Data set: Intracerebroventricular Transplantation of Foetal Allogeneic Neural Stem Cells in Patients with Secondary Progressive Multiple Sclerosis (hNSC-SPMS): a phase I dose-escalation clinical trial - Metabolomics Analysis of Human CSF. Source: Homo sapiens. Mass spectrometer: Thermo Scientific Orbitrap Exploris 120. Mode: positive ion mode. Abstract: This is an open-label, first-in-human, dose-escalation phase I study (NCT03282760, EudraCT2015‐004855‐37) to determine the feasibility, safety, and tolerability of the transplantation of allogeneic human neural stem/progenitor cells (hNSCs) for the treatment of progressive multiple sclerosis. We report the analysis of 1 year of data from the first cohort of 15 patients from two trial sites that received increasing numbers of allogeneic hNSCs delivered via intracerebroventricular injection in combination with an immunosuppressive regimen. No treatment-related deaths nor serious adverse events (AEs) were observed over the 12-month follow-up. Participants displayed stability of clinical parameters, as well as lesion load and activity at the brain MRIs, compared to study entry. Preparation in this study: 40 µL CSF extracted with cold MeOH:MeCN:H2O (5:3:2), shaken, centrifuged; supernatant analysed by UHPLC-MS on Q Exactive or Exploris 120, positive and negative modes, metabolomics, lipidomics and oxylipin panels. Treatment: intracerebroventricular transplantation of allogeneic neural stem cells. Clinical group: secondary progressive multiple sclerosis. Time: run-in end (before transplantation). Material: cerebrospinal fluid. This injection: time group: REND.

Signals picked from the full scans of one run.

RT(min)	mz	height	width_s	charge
3.96	786.8651	1.7e5	2	-
3.96	359.8189	1.1e5	5	-
3.96	741.1960	9.3e4	6	-
3.97	156.9906	5.7e5	4	-
3.97	160.0055	1.5e5	5	-
3.97	955.4065	1.3e5	3	-
3.97	611.1687	1.0e5	10	-
3.97	190.0714	9.9e4	1	-
3.97	300.9206	9.7e4	5	-
3.97	115.9642	5.5e5	2	-
3.97	113.5175	2.8e5	10	-
3.97	955.0508	1.9e5	3	-
3.97	834.8558	1.8e5	1	-
3.97	340.2847	1.4e5	22	-
3.97	114.5166	1.3e5	13	-
3.97	297.0368	1.1e5	10	-
3.97	105.9537	1.1e5	5	-
3.97	119.0294	2.9e5	2	-
3.97	953.9033	1.6e5	3	-
3.97	122.9640	1.3e5	4	-
3.97	174.1277	1.3e5	5	-
3.97	522.1365	1.2e5	8	-
3.97	259.8941	1.2e5	4	-
3.97	631.1935	9.8e4	9	-
3.98	98.0160	1.7e5	2	-
3.98	131.0351	1.6e5	4	-
3.98	234.6336	1.2e5	2	-
3.98	97.9690	1.2e5	9	-
3.99	113.0294	1.3e5	4	-
3.99	165.9941	7.3e4	2	-
3.99	300.5556	7.1e4	5	-
4.00	119.0295	3.3e5	4	-
4.00	112.5196	2.7e5	2	-
4.00	199.0294	1.6e5	6	-
4.00	203.0855	1.6e5	7	-
4.00	891.7116	1.5e5	6	-
4.00	119.5144	1.1e5	1	-
4.00	221.0346	9.1e4	10	-
4.00	145.0353	3.6e5	25	-
4.00	72.9372	8.8e4	3	-
4.00	265.2526	7.6e4	3	-
4.01	203.0810	2.2e5	7	-
4.01	953.7606	1.5e5	3	-
4.01	181.9958	1.4e5	4	-
4.01	407.8198	7.1e4	2	-
4.01	373.1048	9.0e4	12	-
4.01	150.9958	8.3e4	8	-
4.01	88.0758	7.3e4	8	-
4.01	117.0276	5.3e4	2	-
4.02	112.5195	2.6e5	2	-
4.02	356.0694	7.4e4	4	-
4.02	539.1469	7.2e4	9	-
4.02	156.9906	4.7e5	1	-
4.02	115.9642	4.6e5	3	-
4.02	333.5476	9.7e4	7	-
4.02	185.0808	6.2e4	3	-
4.03	101.0112	8.7e4	5	-
4.03	153.1274	7.9e4	9	-
4.03	155.1067	7.3e4	2	-
4.03	303.9041	5.7e4	1	-
4.03	234.6336	9.0e4	7	-
4.03	123.9549	7.0e4	3	-
4.03	119.0897	5.8e4	3	-
4.04	334.0463	9.7e4	4	-
4.04	125.5296	9.0e4	11	-
4.04	108.5177	8.4e4	3	-
4.04	200.9896	8.1e4	4	-
4.04	69.4952	7.2e4	2	-
4.04	94.0033	1.1e5	9	-
4.04	143.9590	9.1e4	10	-
4.04	481.1576	8.5e4	3	-
4.04	111.5302	8.4e4	12	-
4.04	83.5360	8.4e4	6	-
4.04	94.5468	8.0e4	10	-
4.04	746.1551	6.7e4	14	-
4.05	160.9723	6.7e4	3	-
4.05	132.0352	6.4e4	2	-
4.05	160.0968	5.4e4	3	-
4.05	156.9906	4.5e5	4	-
4.05	98.0163	2.4e5	9	-
4.05	203.0811	2.0e5	13	-
4.05	201.9836	9.9e4	14	-
4.05	610.1844	9.2e4	1	-
4.05	742.1967	6.6e4	5	-
4.05	343.2481	6.6e4	6	-
4.05	225.0429	5.9e4	2	-
4.06	155.9872	1.1e5	2	-
4.06	265.2525	5.7e4	2	-
4.06	112.5197	2.5e5	2	-
4.06	93.0042	2.1e5	14	-
4.06	67.9959	1.1e5	8	-
4.06	119.5173	1.0e5	3	-
4.06	91.0277	8.7e4	9	-
4.06	120.0249	6.7e4	3	-
4.06	184.9855	5.5e5	4	-
4.06	168.4838	7.4e4	8	-
4.06	102.5529	6.9e4	2	-
4.06	363.7901	6.9e4	4	-
4.06	186.0761	6.0e4	2	-
4.06	132.9777	5.8e4	10	-
4.06	152.0707	4.6e4	3	-
4.07	242.9825	3.0e5	18	-
4.07	190.0714	8.7e4	6	-
4.07	503.1079	6.2e4	12	-
4.08	108.0151	2.9e5	38	-
4.08	181.9955	7.6e4	4	-
4.08	165.9941	7.0e4	4	-
4.08	91.0087	6.4e4	2	-
4.08	69.4950	6.1e4	2	-
4.08	102.0095	1.8e5	16	-
4.08	557.1736	8.4e4	5	-
4.08	224.9885	5.8e4	4	-
4.09	147.9705	2.8e5	11	-
4.09	111.9846	7.0e4	12	-
4.09	99.0443	6.3e4	2	-
4.09	98.0142	2.9e5	1	-
4.09	294.8629	6.9e4	16	-
4.09	172.1332	6.1e4	2	-
4.09	196.9941	5.0e4	2	-
4.09	170.0811	4.9e4	3	-
4.10	404.8165	1.2e5	11	-
4.10	217.9984	8.5e4	10	-
4.10	255.1955	7.0e4	12	-
4.10	128.9044	6.8e4	1	-
4.10	119.5172	6.7e4	2	-
4.10	254.2196	6.3e4	11	-
4.10	596.1556	6.0e4	11	-
4.10	411.0938	5.3e4	2	-
4.10	169.0059	5.0e4	8	-
4.10	267.2319	4.8e4	2	-
4.10	537.1498	2.3e5	26	-
4.10	156.9758	1.1e5	12	-
4.10	200.9908	7.6e4	5	-
4.10	610.1847	7.0e4	6	-
4.10	146.9729	6.6e4	3	-
4.10	271.9165	6.4e4	4	-
4.10	159.1128	6.1e4	4	-
4.10	130.0500	5.9e4	3	-
4.10	172.9942	5.4e4	8	-
4.10	269.2475	5.2e4	5	-
4.10	173.9886	1.7e5	9	-
4.10	112.0208	1.0e5	7	-
4.10	116.9621	9.9e4	15	-
4.10	359.8188	6.3e4	4	-
4.10	78.9990	6.2e4	6	-
4.10	236.9387	5.9e4	12	-
4.10	487.1097	5.4e4	4	-
4.11	89.0025	6.1e4	2	-
4.11	86.0065	6.1e4	3	-
4.11	182.9618	6.0e4	5	-
4.11	100.5130	5.9e4	5	-
4.11	141.0911	4.8e4	3	-
4.11	115.9642	3.6e5	2	-
4.11	227.9828	1.7e5	11	-
4.11	100.0395	6.3e4	8	-
4.11	283.2268	5.6e4	2	-
4.11	123.9549	4.9e4	2	-
4.11	184.9893	4.7e4	3	-
4.12	156.9906	3.7e5	1	-
4.12	107.0198	2.3e5	2	-
4.12	149.9560	8.3e4	11	-
4.12	596.1381	5.8e4	2	-
4.12	138.4953	5.2e4	2	-
4.12	130.9047	4.7e4	5	-
4.12	187.9588	6.1e4	6	-
4.12	274.9014	5.9e4	3	-
4.12	357.0670	5.5e4	5	-
4.12	190.9930	4.7e4	2	-
4.12	391.1089	4.7e4	3	-
4.12	98.5227	4.6e4	4	-
4.13	282.9105	1.0e5	8	-
4.13	175.9766	6.4e4	16	-
4.13	276.8967	3.0e5	24	-
4.13	119.0294	2.1e5	3	-
4.13	299.9127	1.8e5	10	-
4.13	77.0012	1.1e5	9	-
4.13	197.9925	1.0e5	13	-
4.13	258.8862	5.9e4	8	-
4.13	189.0083	4.5e4	4	-
4.14	156.9660	3.3e5	24	-
4.14	128.9509	2.0e5	16	-
4.14	181.9958	7.3e4	4	-
4.14	371.3157	5.7e4	3	-
4.14	108.0230	5.1e4	3	-
4.14	184.9855	5.7e5	4	-
4.14	303.8838	8.0e4	15	-
4.14	101.0113	6.9e4	2	-
4.14	190.0714	6.8e4	19	-
4.14	109.5155	5.7e4	2	-
4.14	170.1176	5.2e4	4	-
4.15	115.0173	8.1e4	11	-
4.15	78.5003	7.3e4	2	-
4.15	91.0087	5.7e4	4	-
4.15	156.9906	3.1e5	2	-
4.15	112.5197	1.5e5	3	-
4.15	184.9609	1.0e5	11	-
4.15	612.1684	6.3e4	6	-
4.15	115.0754	5.5e4	5	-
4.15	154.0443	5.2e4	4	-
4.15	241.1798	4.4e4	4	-
4.15	148.9770	6.3e5	9	-
4.15	159.9647	1.7e5	23	-
4.15	172.9960	7.8e4	11	-
4.15	242.8912	6.4e4	4	-
4.15	343.2480	5.5e4	2	-
4.16	200.9911	9.0e4	5	-
4.16	390.1113	5.3e4	6	-
4.16	115.9642	4.0e5	3	-
4.16	123.0554	5.3e4	5	-
4.16	69.4948	5.3e4	7	-
4.16	224.1281	5.2e4	3	-
4.16	146.9614	4.5e4	6	-
4.16	195.1226	4.5e4	2	-
4.17	204.9668	1.8e5	14	-
4.17	159.9619	1.4e5	18	-
4.17	113.0294	8.8e4	3	-
4.17	128.9043	5.3e4	4	-
4.17	234.6336	7.1e4	4	-
4.17	269.2476	7.1e4	5	-
4.18	90.5070	5.8e5	4	-
4.18	304.8916	2.6e5	21	-
4.18	234.9566	1.6e5	34	-
4.18	159.1128	6.1e4	7	-
4.18	486.1129	5.8e4	1	-
4.18	685.1870	5.4e4	3	-
4.18	167.1067	4.7e4	5	-
4.18	156.9906	2.7e5	2	-
4.18	114.0173	1.4e5	3	-
4.18	101.0115	6.1e4	3	-
4.18	171.1015	6.0e4	6	-
4.18	342.3085	5.7e4	6	-
4.18	102.0916	4.9e4	2	-
4.19	283.2268	5.4e4	6	-
4.19	257.2668	5.2e4	4	-
4.19	172.0968	4.5e4	2	-
4.19	78.5003	6.1e4	3	-
4.19	334.0465	5.5e4	3	-
4.19	165.9941	5.3e4	5	-
4.19	190.0035	5.2e4	4	-
4.19	73.0464	4.7e4	2	-
4.19	181.9954	5.5e4	2	-
4.19	158.1652	5.2e4	7	-
4.19	114.5166	4.8e4	3	-
4.19	274.9013	4.7e4	2	-
4.20	119.0294	1.9e5	3	-
4.20	203.0855	1.8e5	13	-
4.20	214.0036	6.9e4	17	-
4.20	109.1014	5.6e4	6	-
4.20	151.0754	4.9e4	6	-
4.20	115.9642	3.3e5	1	-
4.20	169.9976	1.1e5	17	-
4.21	217.0032	8.2e4	12	-
4.21	149.9404	6.1e4	8	-
4.21	112.5197	1.6e5	6	-
4.21	132.9748	6.1e4	3	-
4.21	333.2909	5.4e4	5	-
4.21	100.0396	5.0e4	4	-
4.21	373.0807	4.5e4	5	-
4.22	90.5070	4.3e5	1	-
4.22	111.0234	1.3e5	9	-
4.22	128.9712	6.4e4	12	-
4.22	225.1850	4.9e4	2	-
4.22	148.9770	5.8e5	20	-
4.22	177.9797	4.4e4	2	-
4.23	119.0294	1.9e5	2	-
4.23	98.0162	1.3e5	4	-
4.23	248.1477	6.9e4	9	-
4.23	113.5280	6.4e4	10	-
4.23	115.9642	3.2e5	2	-
4.23	143.0396	1.8e5	45	-
4.23	119.5174	8.0e4	15	-
4.23	94.5025	7.7e4	6	-
4.23	200.9912	7.7e4	8	-
4.23	174.9765	6.9e4	14	-
4.23	78.9990	6.5e4	5	-
4.23	300.5554	5.0e4	11	-
4.23	224.9885	4.7e4	6	-
4.24	116.0151	6.5e4	2	-
4.24	74.0601	5.7e4	9	-
4.24	189.0083	5.6e4	7	-
4.24	170.1175	5.5e4	6	-
4.24	173.9844	4.9e4	1	-
4.24	177.9671	4.4e4	2	-
4.24	181.9957	5.1e4	8	-
4.24	101.0114	6.7e4	4	-
4.24	123.0555	5.2e4	5	-
4.25	142.0863	4.6e4	2	-
4.25	243.1592	4.4e4	3	-
4.25	183.1379	4.4e4	3	-
4.25	257.2669	5.2e4	8	-
4.25	73.0465	5.0e4	2	-
4.26	111.5220	3.0e5	7	-
4.26	230.9825	5.0e4	4	-
4.26	132.9766	4.7e4	5	-
4.27	115.9642	3.3e5	4	-
4.27	160.9714	5.8e4	7	-
4.27	169.9603	5.3e4	5	-
4.27	83.0388	4.4e4	3	-
4.27	183.9823	4.4e4	2	-
4.27	145.0496	4.4e5	16	-
4.27	156.9906	2.4e5	6	-
4.27	119.0295	1.8e5	4	-
4.27	172.9963	7.1e4	5	-
4.27	486.1131	5.0e4	11	-
4.27	206.9380	4.9e4	6	-
4.27	154.0443	4.4e4	5	-
4.28	657.2271	6.3e4	8	-
4.28	561.1287	4.8e4	3	-
4.28	169.1223	4.8e4	5	-
4.29	112.5196	1.2e5	1	-
4.29	101.0113	5.2e4	3	-
4.29	187.9596	5.0e4	4	-
4.29	201.1122	4.6e4	9	-
4.29	102.0341	5.7e5	10	-
4.29	182.9618	5.7e4	26	-
4.29	242.8912	4.5e4	3	-
4.30	704.2123	6.2e4	19	-
4.30	255.1956	5.7e4	9	-
4.30	149.9560	6.1e4	4	-
4.30	67.9959	5.0e4	6	-
4.31	503.1080	5.8e4	7	-
4.31	86.0065	4.7e4	5	-
4.31	267.2319	4.7e4	7	-
4.31	114.0915	4.6e4	3	-
4.31	130.0864	5.4e4	13	-
4.32	333.5475	6.5e4	5	-
4.32	87.0442	5.4e4	7	-
4.33	105.0164	5.3e4	1	-
4.33	158.1652	4.9e4	3	-
4.33	173.9848	5.0e4	11	-
4.33	375.0952	4.7e4	1	-
4.34	101.0112	5.9e4	5	-
4.34	333.2909	5.3e4	15	-
4.34	127.9795	4.7e4	13	-
4.35	119.0295	1.4e5	5	-
4.35	94.0034	5.0e4	12	-
4.36	111.0235	7.7e4	3	-
4.36	283.2268	5.5e4	20	-
4.36	213.1848	5.2e4	3	-
4.36	596.1557	4.6e4	11	-
4.36	102.5357	5.6e4	6	-
4.37	156.9906	1.9e5	10	-
4.37	105.0164	5.7e4	3	-
4.37	187.9594	4.7e4	3	-
4.37	122.0194	4.5e4	9	-
4.37	143.9968	4.4e4	7	-
4.37	90.5071	4.0e5	5	-
4.37	114.0915	7.1e4	16	-
4.37	154.0444	5.1e4	4	-
4.37	149.9880	5.0e4	8	-
4.37	155.9870	4.8e4	6	-
4.38	343.2480	5.9e4	12	-
4.38	333.5476	5.7e4	16	-
4.39	115.9642	2.2e5	2	-
4.40	95.0440	5.7e4	6	-
4.41	539.1471	5.5e4	24	-
4.41	201.1121	4.8e4	4	-
4.41	160.9717	4.4e4	8	-
4.42	94.5025	5.7e4	3	-
4.42	101.0115	4.4e4	6	-
4.42	522.1366	6.4e4	22	-
4.42	584.2051	5.9e4	20	-
4.42	73.0465	4.9e4	3	-
4.42	181.9958	4.8e4	7	-
4.42	114.0171	4.5e4	4	-
4.42	98.0161	1.3e5	2	-
4.42	112.5198	8.9e4	5	-
4.42	297.0369	4.4e4	5	-
4.42	225.1485	4.4e4	8	-
4.43	181.9882	5.4e4	10	-
4.44	83.0856	4.8e4	6	-
4.44	229.1798	4.6e4	9	-
4.45	115.9642	2.0e5	7	-
4.45	90.5071	3.9e5	4	-
4.45	111.0235	5.8e4	2	-
4.45	257.2669	5.7e4	10	-
4.45	215.1278	5.6e4	17	-
4.46	101.0600	6.1e4	2	-
4.46	101.0111	5.2e4	2	-
4.46	156.1019	4.4e4	2	-
4.46	119.0295	1.1e5	4	-
4.46	110.0602	5.1e4	6	-
4.46	197.1536	4.5e4	7	-
4.46	597.1349	4.4e4	5	-
4.46	206.9379	4.6e4	5	-
4.46	113.0347	4.4e4	5	-
4.47	105.0164	6.6e4	4	-
4.47	129.0660	4.4e4	5	-
4.47	91.0277	7.8e4	16	-
4.47	78.5002	5.6e4	8	-
4.47	197.1172	5.0e4	8	-
4.48	171.1016	6.4e4	21	-
4.48	229.1435	4.5e4	9	-
4.48	78.9990	4.7e4	7	-
4.49	119.0294	1.0e5	4	-
4.49	467.1247	4.8e4	10	-
4.50	90.5071	3.2e5	4	-
4.51	184.4854	4.8e4	5	-
4.51	101.1075	4.7e4	11	-
4.51	87.5053	4.5e4	2	-
